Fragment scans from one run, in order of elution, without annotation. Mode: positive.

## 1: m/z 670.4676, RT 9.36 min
115.1085[3]
173.1537[8]
214.1534[3]
231.1965[3]
272.1996[4]
272.6978[4]
301.2161[4]
309.2764[3]
343.1544[5]
365.1458[4]
366.1391[4]
395.3680[4]
659.4758[4]
666.9883[63]
667.4910[100]
667.9929[41]
668.4893[13]
670.4656[19]

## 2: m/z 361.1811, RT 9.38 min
105.0329[45]
106.0362[2]
123.0462[1]
123.9365[1]
135.0028[1]
151.0970[2]
163.0744[100]
163.8277[1]
164.0779[25]
165.0759[3]
209.1089[1]
221.1184[2]
243.0900[1]
249.1972[1]
269.2115[1]
273.0187[1]
313.9078[2]
327.2164[1]

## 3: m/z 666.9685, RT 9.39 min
115.1120[7]
117.0900[6]
133.0809[6]
173.1531[15]
231.1971[8]
233.1760[6]
297.1695[6]
325.1945[6]
353.0704[9]
365.1379[12]
655.9933[15]
656.4949[8]
657.0054[8]
658.1537[6]
658.4704[8]
664.5072[100]
665.0095[76]
665.4340[7]

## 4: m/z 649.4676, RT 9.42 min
107.9669[2]
153.0928[2]
195.1033[2]
232.1831[2]
234.1807[2]
235.0821[2]
261.0699[2]
307.1444[3]
308.1505[3]
328.7610[2]
333.1725[4]
337.1031[100]
338.1077[34]
339.1122[2]
365.1316[3]
646.5104[3]
647.4954[3]
649.4642[18]

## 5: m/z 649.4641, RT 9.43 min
97.0643[2]
105.0308[2]
108.0804[3]
117.0904[3]
158.9630[3]
159.1185[3]
207.1324[3]
214.1583[3]
298.7442[3]
313.2807[3]
314.2139[3]
323.3017[3]
337.1030[100]
338.1072[27]
365.1316[4]
379.2440[5]
563.0385[3]
649.4615[18]

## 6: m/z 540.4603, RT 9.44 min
99.0448[15]
101.0592[16]
105.0675[8]
117.0904[12]
133.1019[14]
150.1379[7]
151.0748[7]
165.1176[10]
175.1102[15]
193.1214[28]
211.1322[100]
212.1365[11]
226.9445[7]
265.1846[8]
376.8686[7]
428.7706[10]
504.4735[14]
507.4325[9]

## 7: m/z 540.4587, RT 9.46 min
93.0697[12]
105.0656[15]
107.0824[11]
129.0522[14]
155.1139[10]
175.1113[29]
193.1236[32]
194.1285[14]
211.1321[100]
212.1363[19]
241.1994[11]
260.9348[10]
340.9221[10]
504.4816[15]
522.4909[10]
523.4820[10]
538.5430[10]
540.4573[13]

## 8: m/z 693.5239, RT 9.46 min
173.1517[19]
175.1316[10]
233.1726[11]
283.2611[18]
327.3168[10]
349.1935[14]
353.0784[10]
359.2127[15]
365.1326[21]
381.1084[18]
382.9876[10]
685.0213[32]
685.5137[12]
690.4852[10]
690.5360[10]
691.4605[13]
691.4979[19]
693.5288[100]

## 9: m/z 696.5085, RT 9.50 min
115.1110[6]
117.0896[7]
173.1516[15]
175.1323[4]
231.1912[5]
233.1715[4]
381.1065[8]
385.8087[5]
685.0114[9]
685.5175[4]
686.5301[6]
687.9965[5]
692.5284[4]
693.5294[100]
693.8871[4]
694.0305[92]
694.5312[46]
696.5079[88]

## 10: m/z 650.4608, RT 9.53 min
105.0348[3]
139.1060[3]
177.0902[19]
225.1571[3]
270.9724[3]
280.2700[3]
283.2550[3]
311.2955[11]
336.3927[3]
337.1042[100]
338.1063[33]
339.1082[5]
351.2148[3]
365.1344[4]
380.2419[3]
511.3936[4]
597.9693[3]
619.4608[3]

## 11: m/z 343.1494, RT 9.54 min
105.0322[41]
106.0368[4]
135.0027[3]
163.0737[100]
164.0782[14]
167.1061[4]
177.1181[4]
187.1303[4]
205.0816[4]
205.1231[3]
265.1718[3]
274.2089[4]
291.1993[4]
298.0369[4]
311.2173[5]
327.0723[4]
328.3103[3]
341.2693[7]

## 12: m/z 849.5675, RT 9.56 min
141.1087[8]
159.1087[8]
177.0846[8]
197.1163[8]
216.1387[7]
241.2028[8]
283.2598[11]
337.1068[12]
349.2431[8]
407.2540[8]
505.8423[9]
509.3066[9]
540.4196[8]
723.4194[10]
769.6456[8]
846.6367[13]
847.6185[9]
849.5685[100]

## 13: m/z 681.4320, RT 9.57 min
173.1526[2]
175.1290[2]
231.1967[2]
233.1768[2]
249.2002[1]
289.2362[2]
298.7392[2]
307.2402[2]
330.2405[2]
337.1033[50]
338.1065[8]
339.1117[2]
365.1346[100]
366.1379[30]
367.1439[6]
368.1497[2]
678.5060[3]
681.4304[13]

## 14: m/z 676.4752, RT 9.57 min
105.0306[3]
177.0898[6]
178.0947[3]
231.1918[2]
283.2545[3]
309.2724[2]
337.1034[46]
337.3064[5]
338.1038[9]
338.3143[2]
365.1351[100]
366.1368[15]
367.1438[2]
377.1952[2]
537.4240[2]
659.4434[2]
673.4966[2]
676.4825[2]

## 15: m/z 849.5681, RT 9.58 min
112.0453[12]
121.0999[7]
123.9409[7]
177.1102[7]
241.2119[8]
365.1317[14]
423.8165[6]
509.3091[10]
556.3905[8]
577.3708[9]
578.3820[8]
723.4286[11]
784.4366[6]
808.9815[6]
841.1426[7]
847.6093[7]
847.6729[6]
849.5675[100]

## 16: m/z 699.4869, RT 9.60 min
115.1127[7]
163.0704[7]
173.1541[9]
231.1918[5]
272.1923[6]
309.2780[7]
337.0939[9]
343.1537[6]
360.1753[5]
417.2289[4]
687.5055[4]
688.0029[5]
695.5202[4]
696.0064[43]
696.5110[100]
697.0089[46]
697.5073[10]
699.4927[10]

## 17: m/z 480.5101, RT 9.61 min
120.0433[6]
133.0831[7]
136.0907[8]
139.1224[8]
141.1125[29]
179.1454[7]
219.9314[6]
225.1125[10]
256.2648[14]
269.8609[7]
281.2228[7]
311.9628[8]
315.0005[7]
330.3164[7]
335.1432[9]
337.1041[7]
434.1229[7]
480.5118[100]

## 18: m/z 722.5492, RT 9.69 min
101.0614[10]
115.1104[15]
117.0895[14]
173.1493[21]
175.1319[14]
283.2607[20]
317.9577[10]
365.1360[14]
381.1091[39]
382.1121[37]
383.1049[10]
714.0445[12]
719.5228[15]
719.8629[18]
720.5174[11]
720.6313[18]
720.8755[14]
722.5512[100]

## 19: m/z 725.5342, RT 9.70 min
117.0920[12]
173.1521[16]
289.2377[10]
337.1005[9]
365.1363[11]
366.1343[16]
371.2439[10]
381.1138[13]
714.0330[11]
714.5450[14]
722.3221[19]
722.5515[65]
722.6400[9]
722.8649[11]
723.0526[71]
723.4216[10]
723.5533[31]
725.5349[100]

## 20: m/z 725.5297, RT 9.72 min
115.1101[18]
117.0883[12]
173.1516[15]
174.1547[8]
231.1924[8]
269.7216[6]
337.1046[8]
381.1100[13]
714.0384[8]
715.0454[7]
721.5375[12]
722.0422[7]
722.3203[8]
722.5512[77]
722.8552[7]
723.0528[100]
723.5540[50]
725.5326[57]

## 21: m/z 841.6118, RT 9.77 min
115.1101[28]
117.0872[10]
155.1340[9]
173.1536[23]
231.1944[18]
268.8172[9]
291.0801[9]
298.7380[15]
435.1763[9]
525.8864[9]
727.5046[9]
804.6624[9]
830.0920[9]
837.6397[13]
838.6360[63]
839.1375[75]
839.6363[100]
841.6137[82]

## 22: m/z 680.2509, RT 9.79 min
197.1274[1]
225.0768[1]
242.9257[2]
243.1023[2]
272.2012[2]
337.1023[49]
337.2577[1]
338.1072[14]
339.1089[2]
358.2621[1]
361.2385[3]
365.1346[100]
366.1384[24]
367.1392[2]
405.3212[1]
663.4529[1]
677.4313[1]
678.5345[1]

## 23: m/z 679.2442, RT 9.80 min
141.1136[2]
174.1532[1]
272.1852[1]
272.2081[1]
322.9082[1]
335.1838[1]
337.1041[61]
338.1068[15]
339.1160[3]
339.8737[1]
349.2509[1]
365.1345[100]
366.1375[28]
366.2999[1]
367.1409[5]
379.2477[1]
397.7931[1]
677.4417[1]

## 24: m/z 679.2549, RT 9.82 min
131.0863[1]
135.0076[1]
175.1406[1]
232.2015[1]
243.1770[1]
257.8773[1]
270.2239[1]
323.2896[1]
327.7598[1]
337.1039[46]
338.1057[16]
339.1131[2]
364.9503[1]
365.1348[100]
366.1384[25]
367.1419[3]
676.5428[1]
677.4374[3]

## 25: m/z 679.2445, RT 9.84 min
173.1527[1]
231.1949[1]
259.1879[1]
262.1827[1]
324.8867[1]
330.2408[1]
337.1032[46]
338.1062[13]
339.1053[2]
359.2553[1]
362.8983[1]
365.1356[100]
366.1392[23]
367.1404[7]
379.2467[2]
508.8653[1]
677.4361[1]
677.6082[1]

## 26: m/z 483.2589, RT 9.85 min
105.0676[7]
112.0862[20]
113.0874[7]
133.0832[7]
135.0026[7]
141.1126[100]
142.1177[20]
149.9554[8]
150.9748[7]
181.1469[8]
192.9461[7]
239.1508[7]
262.9420[7]
273.1205[8]
329.9915[7]
331.9954[7]
435.3586[7]
467.4004[8]

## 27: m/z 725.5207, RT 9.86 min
115.1116[52]
173.1530[66]
214.1551[48]
231.1956[35]
233.1686[30]
243.1721[36]
269.7189[25]
270.2189[18]
272.1943[20]
298.7431[22]
301.2142[50]
381.1094[60]
714.0419[29]
715.5447[19]
722.5583[45]
723.0610[75]
723.5436[37]
725.5275[100]

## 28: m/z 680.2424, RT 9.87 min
117.0950[1]
186.8831[1]
226.9509[2]
231.1919[1]
243.0922[1]
275.0461[1]
281.1998[1]
309.7022[1]
337.1038[51]
338.1057[9]
339.1083[3]
365.1342[100]
366.1391[26]
367.1400[6]
380.9444[1]
429.2903[1]
640.3854[1]
677.5028[1]

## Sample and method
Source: Homo sapiens
Instrument: maXis
Run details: material: skin swab
Data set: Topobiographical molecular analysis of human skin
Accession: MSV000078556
